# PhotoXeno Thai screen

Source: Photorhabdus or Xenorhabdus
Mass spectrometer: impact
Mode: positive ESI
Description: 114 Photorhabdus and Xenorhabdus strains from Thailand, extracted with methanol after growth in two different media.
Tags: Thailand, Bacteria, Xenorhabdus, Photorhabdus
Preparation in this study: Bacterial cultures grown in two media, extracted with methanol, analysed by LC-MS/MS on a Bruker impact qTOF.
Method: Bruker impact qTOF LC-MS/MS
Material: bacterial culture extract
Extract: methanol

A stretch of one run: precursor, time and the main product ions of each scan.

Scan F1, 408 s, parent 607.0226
309.191[117]  265.165[242]  243.152[301]  221.139[184]
210.116[105]  199.124[309]  177.112[574]  168.107[118]
155.098[284]  146.093[211]  144.075[113]  133.085[1000]
124.080[272]  102.065[248]

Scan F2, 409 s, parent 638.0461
287.178[79]  265.165[200]  243.151[239]  221.138[391]
199.125[305]  190.120[73]  177.112[694]  168.107[121]
155.099[423]  146.093[213]  133.085[1000]  131.069[77]
124.080[332]  102.066[245]

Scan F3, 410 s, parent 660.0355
660.036[907]  254.142[182]  232.130[274]  221.139[315]
210.116[312]  199.125[229]  188.103[372]  177.112[689]
166.090[433]  155.098[220]  146.093[217]  144.076[519]
133.085[1000]  124.080[277]

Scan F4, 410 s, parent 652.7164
309.191[80]  265.164[162]  243.151[200]  221.138[351]
199.125[284]  188.103[71]  177.112[633]  168.107[119]
166.090[76]  155.099[339]  146.093[170]  133.085[1000]
124.080[317]  102.066[275]

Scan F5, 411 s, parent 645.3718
645.365[191]  276.156[165]  243.151[289]  232.130[239]
221.138[285]  210.115[310]  188.103[278]  177.112[478]
166.090[439]  155.097[174]  146.093[210]  144.077[432]
133.086[1000]  124.080[311]

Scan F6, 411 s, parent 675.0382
675.045[968]  673.392[166]  673.057[180]  232.129[305]
221.138[299]  210.116[338]  199.124[179]  188.103[345]
177.112[586]  166.090[463]  146.093[169]  144.076[393]
133.085[1000]  124.080[227]

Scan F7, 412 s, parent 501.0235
265.165[93]  243.151[114]  221.138[278]  199.125[251]
188.103[51]  177.112[582]  168.107[112]  166.090[67]
155.099[356]  146.093[300]  144.076[59]  133.085[1000]
124.080[453]  102.066[452]

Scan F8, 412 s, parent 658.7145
254.141[152]  243.152[191]  232.129[257]  221.137[483]
210.116[250]  199.125[251]  188.103[342]  177.112[552]
166.090[542]  155.098[152]  146.095[217]  144.076[376]
133.085[1000]  124.080[198]

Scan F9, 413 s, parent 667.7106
309.190[79]  287.178[82]  265.164[168]  243.152[161]
221.138[369]  199.125[253]  177.112[575]  168.106[81]
155.098[354]  146.093[205]  133.085[1000]  124.080[286]
117.090[73]  102.066[218]

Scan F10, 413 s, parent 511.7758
265.165[101]  243.152[121]  221.138[297]  199.125[245]
190.120[67]  177.112[627]  168.107[137]  166.090[60]
155.099[408]  146.093[335]  144.076[62]  133.085[1000]
124.080[521]  102.066[436]

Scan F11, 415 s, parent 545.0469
545.051[1000]  543.297[105]  254.142[143]  232.129[187]
210.116[238]  188.103[275]  177.112[267]  166.090[308]
155.099[114]  146.093[98]  144.076[300]  133.085[554]
124.080[137]  102.066[166]

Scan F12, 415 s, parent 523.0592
265.165[105]  243.151[115]  221.138[302]  199.125[249]
190.120[64]  177.112[566]  168.107[136]  166.090[70]
155.099[402]  146.093[296]  144.077[71]  133.085[1000]
124.080[485]  102.066[410]

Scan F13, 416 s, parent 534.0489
265.164[117]  243.151[124]  221.139[286]  199.125[223]
188.103[100]  177.112[616]  168.107[134]  166.090[120]
155.099[338]  146.093[290]  144.076[99]  133.085[1000]
124.080[456]  102.066[362]

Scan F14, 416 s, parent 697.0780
265.165[222]  243.151[272]  221.138[458]  199.125[291]
190.120[80]  177.112[615]  175.097[83]  168.107[109]
155.098[274]  146.093[192]  133.085[1000]  124.079[274]
117.090[82]  102.067[241]

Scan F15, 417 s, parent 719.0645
719.072[617]  276.156[133]  254.142[184]  232.130[216]
221.138[184]  210.117[238]  199.125[118]  188.103[335]
177.112[535]  166.089[323]  144.076[290]  133.085[1000]
124.079[216]  102.066[124]

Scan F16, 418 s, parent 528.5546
265.164[110]  243.151[155]  221.138[243]  199.125[226]
188.103[160]  177.112[674]  168.107[109]  166.090[182]
155.099[399]  146.093[289]  144.076[204]  133.085[1000]
124.080[406]  102.066[379]

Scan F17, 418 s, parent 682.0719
680.370[119]  298.166[138]  265.164[144]  243.152[230]
232.126[284]  221.139[151]  199.124[205]  177.112[627]
166.091[201]  155.098[261]  144.078[169]  134.090[121]
133.084[1000]  124.080[247]

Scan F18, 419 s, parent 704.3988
704.391[465]  265.166[187]  254.142[285]  243.151[252]
232.130[187]  221.141[348]  199.125[245]  188.103[487]
177.113[540]  166.089[374]  144.077[374]  133.086[1000]
117.091[213]  102.066[235]

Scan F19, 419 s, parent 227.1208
202.078[247]  181.097[639]  156.079[285]  146.060[348]
145.954[272]  137.106[272]  134.955[1000]  129.946[247]
125.070[626]  118.923[285]  105.043[247]  104.069[816]
98.059[279]  97.967[342]

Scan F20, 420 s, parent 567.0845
265.165[130]  243.151[159]  221.138[291]  199.125[237]
188.103[90]  177.112[620]  168.107[143]  166.090[125]
155.099[345]  146.093[304]  144.077[96]  133.085[1000]
124.080[422]  102.066[386]

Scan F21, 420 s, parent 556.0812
265.165[136]  243.151[158]  221.138[322]  199.125[288]
190.120[64]  188.104[63]  177.112[671]  168.106[132]
166.090[65]  155.099[367]  146.093[326]  133.085[1000]
124.080[475]  102.067[393]

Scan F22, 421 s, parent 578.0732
578.071[143]  265.164[133]  243.152[150]  221.138[310]
199.125[252]  177.112[590]  168.107[128]  166.090[136]
155.099[337]  146.093[302]  144.076[133]  133.085[1000]
124.080[454]  102.066[345]

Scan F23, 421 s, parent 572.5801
265.165[145]  221.138[284]  210.116[149]  199.125[229]
188.103[209]  177.112[644]  168.107[137]  166.090[270]
155.098[296]  146.093[249]  144.076[256]  133.085[1000]
124.080[393]  102.066[339]

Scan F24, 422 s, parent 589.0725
589.078[179]  265.164[149]  221.138[310]  199.125[217]
188.103[147]  177.112[598]  168.107[129]  166.090[186]
155.098[319]  146.093[280]  144.076[159]  133.085[1000]
124.080[393]  102.066[352]

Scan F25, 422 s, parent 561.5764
243.152[161]  221.139[226]  210.115[129]  199.125[177]
188.103[159]  177.113[557]  168.107[162]  166.090[179]
155.099[268]  146.093[298]  144.075[230]  133.085[1000]
124.080[496]  102.066[403]

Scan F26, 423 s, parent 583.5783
243.151[129]  221.138[354]  210.116[189]  199.125[211]
188.103[224]  177.112[625]  168.107[135]  166.090[258]
155.099[282]  146.094[305]  144.077[224]  133.085[1000]
124.080[379]  102.066[372]

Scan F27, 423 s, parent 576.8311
265.165[153]  243.152[164]  221.138[340]  199.125[263]
190.120[62]  188.103[66]  177.112[645]  168.107[148]
155.098[370]  146.093[353]  133.085[1000]  131.070[63]
124.080[413]  102.066[399]

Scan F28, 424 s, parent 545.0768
265.167[115]  243.152[262]  221.138[390]  199.126[204]
190.121[120]  177.112[520]  168.106[198]  166.089[114]
155.098[254]  146.094[360]  133.085[1000]  124.080[606]
117.090[115]  102.067[369]

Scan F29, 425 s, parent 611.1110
265.165[149]  243.151[171]  221.139[331]  199.125[246]
188.103[106]  177.112[650]  168.107[137]  166.090[117]
155.098[337]  146.093[339]  144.076[119]  133.085[1000]
124.080[431]  102.066[355]

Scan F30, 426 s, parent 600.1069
265.165[197]  243.151[180]  221.139[343]  199.125[308]
177.112[647]  168.107[168]  166.091[79]  155.098[352]
146.093[348]  144.076[69]  133.085[1000]  124.080[454]
117.091[68]  102.066[362]

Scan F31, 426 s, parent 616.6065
243.150[156]  232.130[154]  221.138[254]  199.125[169]
188.103[217]  177.112[557]  168.107[148]  166.090[278]
155.099[250]  146.093[262]  144.076[234]  133.085[1000]
124.080[396]  102.066[277]

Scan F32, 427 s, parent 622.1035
265.165[184]  243.152[180]  221.139[356]  199.125[231]
188.103[96]  177.112[660]  168.107[154]  166.090[129]
155.099[349]  146.093[312]  144.077[99]  133.085[1000]
124.080[444]  102.066[336]

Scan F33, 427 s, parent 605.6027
265.164[178]  243.150[153]  221.139[305]  199.125[265]
188.102[174]  177.112[624]  168.107[244]  166.090[189]
155.099[282]  146.093[381]  144.077[179]  133.085[1000]
124.080[470]  102.066[534]

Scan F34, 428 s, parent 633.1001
265.164[152]  243.151[163]  221.139[348]  199.125[265]
188.103[125]  177.112[664]  168.107[154]  166.090[130]
155.099[320]  146.093[298]  144.076[109]  133.085[1000]
124.080[460]  102.066[333]

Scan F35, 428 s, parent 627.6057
265.165[182]  232.130[182]  221.138[309]  199.125[240]
188.103[207]  177.113[707]  168.107[178]  166.090[271]
155.098[309]  146.093[321]  144.076[228]  133.085[1000]
124.080[365]  102.066[372]

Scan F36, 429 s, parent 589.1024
265.165[128]  243.151[121]  221.138[291]  199.125[222]
190.120[178]  177.113[667]  168.107[195]  166.090[149]
155.099[308]  146.093[392]  144.076[148]  133.085[1000]
124.080[554]  102.066[390]

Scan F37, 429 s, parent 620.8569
265.165[154]  243.151[183]  221.138[362]  199.126[314]
190.120[91]  177.112[605]  168.107[133]  155.099[330]
146.093[294]  144.076[112]  134.088[92]  133.086[1000]
124.080[337]  102.067[295]

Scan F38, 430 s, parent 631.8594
309.191[80]  265.165[175]  243.150[152]  221.138[342]
199.125[300]  177.112[539]  168.107[145]  166.090[97]
155.098[325]  146.093[332]  144.077[89]  133.085[1000]
124.080[446]  102.066[351]

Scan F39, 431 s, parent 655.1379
265.164[185]  243.152[195]  221.139[366]  199.125[241]
188.103[107]  177.112[574]  168.107[149]  166.090[136]
155.099[338]  146.093[297]  144.076[109]  133.085[1000]
124.080[369]  102.066[289]

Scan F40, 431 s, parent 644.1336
265.165[173]  243.151[176]  221.139[396]  199.125[240]
190.120[94]  177.112[762]  168.107[162]  166.089[85]
155.099[316]  146.093[310]  144.076[97]  133.085[1000]
124.080[354]  102.066[298]

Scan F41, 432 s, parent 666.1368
265.165[156]  243.151[157]  221.139[379]  199.126[226]
188.103[134]  177.112[667]  168.107[172]  166.090[145]
155.098[315]  146.093[292]  144.076[117]  133.085[1000]
124.080[415]  102.066[362]

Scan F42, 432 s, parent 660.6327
265.165[183]  243.151[207]  221.138[332]  199.125[230]
188.104[207]  177.112[608]  168.107[160]  166.090[264]
155.099[327]  146.093[353]  144.076[143]  133.085[1000]
124.080[333]  102.067[265]

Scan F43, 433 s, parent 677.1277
265.164[150]  243.151[180]  221.138[318]  199.125[229]
188.103[106]  177.112[652]  168.107[137]  166.090[145]
155.098[257]  146.093[226]  144.077[121]  133.085[1000]
124.080[323]  102.066[276]

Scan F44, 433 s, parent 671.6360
265.164[193]  243.151[145]  221.139[364]  199.125[231]
188.103[234]  177.112[573]  168.107[151]  166.090[201]
155.099[270]  146.094[232]  144.076[205]  133.085[1000]
124.080[377]  102.066[357]

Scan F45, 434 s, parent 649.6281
254.143[181]  243.152[178]  232.130[172]  221.138[296]
188.104[208]  177.112[552]  166.090[219]  155.099[322]
146.092[360]  146.026[192]  144.077[177]  133.085[1000]
124.080[368]  102.066[266]

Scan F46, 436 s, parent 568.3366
265.165[118]  243.151[145]  221.139[309]  199.125[219]
188.103[101]  177.112[625]  168.107[171]  166.090[124]
155.099[336]  146.093[352]  144.076[125]  133.085[1000]
124.080[534]  102.066[444]

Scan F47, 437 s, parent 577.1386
265.165[120]  243.151[120]  221.139[266]  199.125[191]
188.103[114]  177.112[568]  168.107[154]  166.090[160]
155.099[320]  146.093[353]  144.076[124]  133.085[1000]
124.080[502]  102.066[419]

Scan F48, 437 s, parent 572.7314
265.165[115]  243.151[114]  221.138[306]  199.125[229]
188.103[100]  177.112[636]  168.107[192]  166.090[130]
155.099[333]  146.093[329]  144.076[127]  133.085[1000]
124.080[545]  102.066[475]

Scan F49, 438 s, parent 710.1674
265.165[258]  243.151[154]  221.138[288]  199.126[270]
188.103[163]  177.112[668]  168.107[233]  166.090[154]
155.098[324]  146.093[208]  144.075[144]  133.086[1000]
124.080[466]  102.066[311]

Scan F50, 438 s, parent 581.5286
265.165[122]  243.151[101]  221.138[286]  199.125[208]
188.103[96]  177.112[641]  168.107[183]  166.090[138]
155.099[314]  146.093[368]  144.076[126]  133.085[1000]
124.080[504]  102.066[460]

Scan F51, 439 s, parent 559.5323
265.165[130]  243.152[143]  221.139[308]  199.125[219]
188.104[114]  177.112[671]  168.107[177]  166.090[134]
155.099[335]  146.093[361]  144.077[114]  133.085[1000]
124.080[717]  102.067[587]

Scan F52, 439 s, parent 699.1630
243.152[252]  221.139[482]  210.117[200]  199.124[349]
188.104[283]  177.113[1000]  168.106[308]  166.091[439]
155.098[415]  146.093[421]  144.076[277]  133.085[933]
124.080[371]  102.067[506]

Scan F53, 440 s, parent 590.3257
265.165[140]  243.151[127]  221.138[298]  199.125[201]
190.120[95]  177.112[584]  168.107[154]  166.090[120]
155.099[332]  146.093[431]  144.076[110]  133.085[1000]
124.080[515]  102.066[468]

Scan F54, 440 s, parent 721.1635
265.165[311]  243.153[162]  221.138[364]  210.117[224]
199.126[249]  188.103[188]  177.112[668]  166.090[241]
155.099[332]  146.094[226]  144.077[330]  133.085[1000]
124.080[463]  102.067[333]

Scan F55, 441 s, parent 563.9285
243.153[100]  221.139[296]  210.117[77]  199.126[184]
188.104[116]  177.112[587]  168.107[153]  166.090[182]
155.099[299]  146.093[361]  144.077[84]  133.085[1000]
124.080[552]  102.066[496]

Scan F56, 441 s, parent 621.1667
265.165[146]  243.151[150]  221.139[308]  199.125[263]
188.103[145]  177.112[609]  168.107[173]  166.090[183]
155.099[278]  146.093[341]  144.076[154]  133.085[1000]
124.080[516]  102.066[392]

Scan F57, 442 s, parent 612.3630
265.165[172]  243.151[160]  221.139[335]  199.125[227]
188.103[116]  177.112[642]  168.107[189]  166.090[148]
155.098[327]  146.093[361]  144.076[136]  133.085[1000]
124.080[537]  102.066[427]

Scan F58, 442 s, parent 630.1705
265.165[144]  243.151[124]  221.138[315]  199.125[214]
188.103[144]  177.112[621]  168.107[186]  166.090[183]
155.099[288]  146.093[355]  144.076[161]  133.085[1000]
124.080[538]  102.066[399]

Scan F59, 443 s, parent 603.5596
265.164[134]  221.139[304]  199.125[208]  190.120[133]
188.104[144]  177.112[612]  168.107[182]  166.090[172]
155.098[290]  146.093[352]  144.076[155]  133.085[1000]
124.080[450]  102.067[497]

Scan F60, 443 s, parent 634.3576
265.164[129]  243.151[132]  221.139[331]  199.125[204]
188.103[131]  177.112[572]  168.107[157]  166.090[150]
155.099[294]  146.093[348]  144.076[130]  133.085[1000]
124.080[554]  102.066[445]

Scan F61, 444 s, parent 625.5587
265.165[133]  243.151[154]  221.138[325]  199.125[256]
177.112[633]  168.107[172]  166.090[137]  155.099[314]
146.093[326]  144.076[114]  133.085[1000]  124.080[491]
117.090[101]  102.066[378]

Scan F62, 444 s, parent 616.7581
265.164[141]  232.129[118]  221.139[251]  199.125[194]
188.104[153]  177.112[637]  168.107[173]  166.090[176]
155.099[386]  146.093[335]  144.076[146]  133.086[1000]
124.080[622]  102.066[505]

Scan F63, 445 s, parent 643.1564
265.165[121]  243.152[130]  221.138[288]  199.125[204]
188.103[140]  177.112[612]  168.107[184]  166.090[124]
155.098[301]  146.093[343]  144.076[126]  133.085[1000]
124.080[493]  102.066[351]

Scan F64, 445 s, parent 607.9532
265.165[112]  243.151[180]  221.139[242]  199.125[197]
188.103[115]  177.112[620]  168.108[156]  166.090[140]
155.099[346]  146.093[280]  144.076[125]  133.085[1000]
124.080[627]  102.066[433]

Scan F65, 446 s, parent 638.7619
265.164[121]  221.138[283]  210.116[120]  199.125[213]
188.103[173]  177.112[598]  168.107[181]  166.090[147]
155.099[249]  146.093[355]  144.076[184]  133.085[1000]
124.080[511]  102.066[307]

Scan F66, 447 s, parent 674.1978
265.164[151]  243.151[166]  221.138[360]  199.125[242]
188.103[195]  177.112[649]  168.107[186]  166.090[169]
155.099[278]  146.093[373]  144.076[176]  133.085[1000]
124.080[490]  102.066[332]

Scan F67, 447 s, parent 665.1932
265.165[156]  243.152[161]  221.139[287]  199.125[219]
188.103[127]  177.112[560]  168.107[179]  166.090[196]
155.099[267]  146.093[321]  144.076[158]  133.085[1000]
124.080[508]  102.066[371]

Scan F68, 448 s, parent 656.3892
243.150[124]  221.138[334]  199.125[211]  188.103[233]
177.112[669]  168.107[237]  166.090[211]  155.098[292]
146.093[318]  144.076[254]  133.085[1000]  124.080[440]
117.090[125]  102.066[346]

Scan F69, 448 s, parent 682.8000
265.166[148]  243.151[169]  221.138[355]  199.125[204]
188.103[142]  177.112[594]  168.107[179]  166.090[186]
155.099[292]  146.093[337]  144.076[159]  133.085[1000]
124.080[491]  102.066[363]

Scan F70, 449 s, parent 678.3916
265.165[174]  243.151[116]  221.138[284]  199.125[194]
188.102[125]  177.112[564]  168.107[172]  166.090[141]
155.099[266]  146.093[312]  144.077[147]  133.085[1000]
124.080[464]  102.066[372]

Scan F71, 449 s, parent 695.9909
265.165[151]  243.151[147]  221.138[295]  199.125[172]
188.103[157]  177.112[603]  168.106[175]  166.090[114]
155.099[285]  146.093[351]  144.076[182]  133.085[1000]
124.080[485]  102.066[357]

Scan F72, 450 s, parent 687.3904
221.138[324]  210.116[164]  199.125[218]  188.103[162]
177.112[714]  168.107[218]  166.090[230]  155.098[325]
146.093[350]  144.077[194]  133.085[1000]  124.080[456]
117.090[155]  102.066[417]

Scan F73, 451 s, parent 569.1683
265.164[122]  243.151[116]  221.138[238]  199.125[190]
188.103[130]  177.112[605]  168.107[183]  166.090[152]
155.099[289]  146.093[469]  144.076[167]  133.085[1000]
124.080[582]  102.066[514]

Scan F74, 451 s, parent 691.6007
221.139[271]  210.116[136]  199.125[200]  188.103[215]
177.112[562]  168.107[164]  166.090[250]  155.098[278]
146.093[285]  144.075[153]  133.085[1000]  124.080[404]
117.090[123]  102.066[327]

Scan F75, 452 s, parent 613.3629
265.165[139]  243.151[147]  221.138[321]  199.125[247]
188.103[127]  177.112[654]  168.107[207]  166.090[150]
155.099[271]  146.093[344]  144.076[153]  133.085[1000]
124.080[582]  102.066[463]

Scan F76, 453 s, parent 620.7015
265.165[132]  243.152[132]  221.139[271]  199.125[189]
188.103[128]  177.112[605]  168.107[203]  166.090[130]
155.099[268]  146.093[395]  144.076[160]  133.085[1000]
124.080[585]  102.066[442]

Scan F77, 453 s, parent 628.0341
265.164[141]  243.151[127]  221.138[305]  199.125[195]
188.103[144]  177.112[625]  168.107[198]  166.090[160]
155.099[283]  146.093[379]  144.076[160]  133.085[1000]
124.080[544]  102.066[439]

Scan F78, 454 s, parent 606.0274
265.164[112]  243.151[134]  221.139[265]  199.125[172]
188.103[133]  177.112[589]  168.107[196]  166.090[158]
155.099[237]  146.093[350]  144.077[128]  133.085[1000]
124.080[479]  102.066[408]

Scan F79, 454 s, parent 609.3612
265.164[114]  221.138[245]  199.125[219]  190.120[110]
188.103[122]  177.112[612]  168.107[181]  166.090[125]
155.099[267]  146.093[432]  144.076[130]  133.085[1000]
124.080[589]  102.066[468]

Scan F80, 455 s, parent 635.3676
265.165[139]  243.151[142]  221.138[302]  199.125[211]
188.103[137]  177.112[640]  168.107[196]  166.090[173]
155.099[331]  146.093[400]  144.076[145]  133.085[1000]
124.080[525]  102.066[399]

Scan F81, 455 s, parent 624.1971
265.164[120]  221.138[315]  199.125[205]  190.120[118]
188.103[117]  177.112[663]  168.107[196]  166.090[162]
155.099[309]  146.093[382]  144.076[177]  133.085[1000]
124.080[517]  102.066[378]

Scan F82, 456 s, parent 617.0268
265.165[111]  243.151[106]  221.138[269]  199.125[205]
188.103[120]  177.112[615]  168.106[204]  166.090[143]
155.099[280]  146.093[350]  144.076[138]  133.085[1000]
124.080[531]  102.066[475]

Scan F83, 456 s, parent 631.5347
265.165[122]  243.151[119]  221.138[270]  199.125[198]
188.103[141]  177.112[634]  168.107[199]  166.090[159]
155.099[276]  146.093[413]  144.076[143]  133.085[1000]
124.080[532]  102.066[415]

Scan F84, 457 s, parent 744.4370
221.138[224]  199.125[288]  190.120[157]  188.103[270]
177.112[817]  168.106[191]  166.090[214]  155.098[287]
146.093[387]  144.077[140]  133.085[1000]  124.080[478]
117.090[219]  102.066[341]

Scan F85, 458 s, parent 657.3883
265.165[183]  221.139[286]  199.126[204]  190.120[156]
188.103[163]  177.113[657]  168.107[187]  166.090[192]
155.099[251]  146.094[387]  144.076[178]  133.085[1000]
124.080[564]  102.066[401]

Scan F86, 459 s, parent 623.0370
210.116[92]  188.104[109]  177.113[363]  168.107[112]
166.090[208]  155.099[139]  146.093[321]  144.076[249]
134.089[80]  133.085[1000]  131.070[74]  124.080[640]
117.090[76]  102.066[679]

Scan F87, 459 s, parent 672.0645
243.152[124]  221.139[266]  199.125[169]  188.104[178]
177.112[552]  168.107[180]  166.089[166]  155.099[326]
146.093[328]  144.076[212]  133.085[1000]  124.080[438]
117.090[127]  102.066[378]

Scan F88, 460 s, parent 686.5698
265.164[144]  221.138[310]  199.125[182]  190.120[128]
188.103[153]  177.112[601]  168.107[171]  166.090[223]
155.098[235]  146.093[332]  133.085[1000]  124.080[482]
117.090[127]  102.066[344]

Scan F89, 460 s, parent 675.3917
221.138[55]  199.125[59]  188.103[173]  177.112[420]
168.106[99]  166.090[173]  155.098[105]  146.093[247]
144.076[236]  134.088[66]  133.085[1000]  124.080[495]
117.090[109]  102.066[574]

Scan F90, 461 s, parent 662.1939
232.130[54]  221.138[58]  188.103[118]  177.112[403]
168.106[118]  166.089[159]  155.099[91]  146.094[232]
144.077[215]  133.085[1000]  131.069[62]  124.080[553]
117.090[85]  102.066[673]

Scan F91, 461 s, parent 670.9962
221.139[101]  210.115[76]  188.103[101]  177.112[397]
168.107[100]  166.090[118]  155.098[160]  146.093[313]
144.077[180]  133.085[1000]  131.070[73]  124.080[614]
117.090[115]  102.067[620]
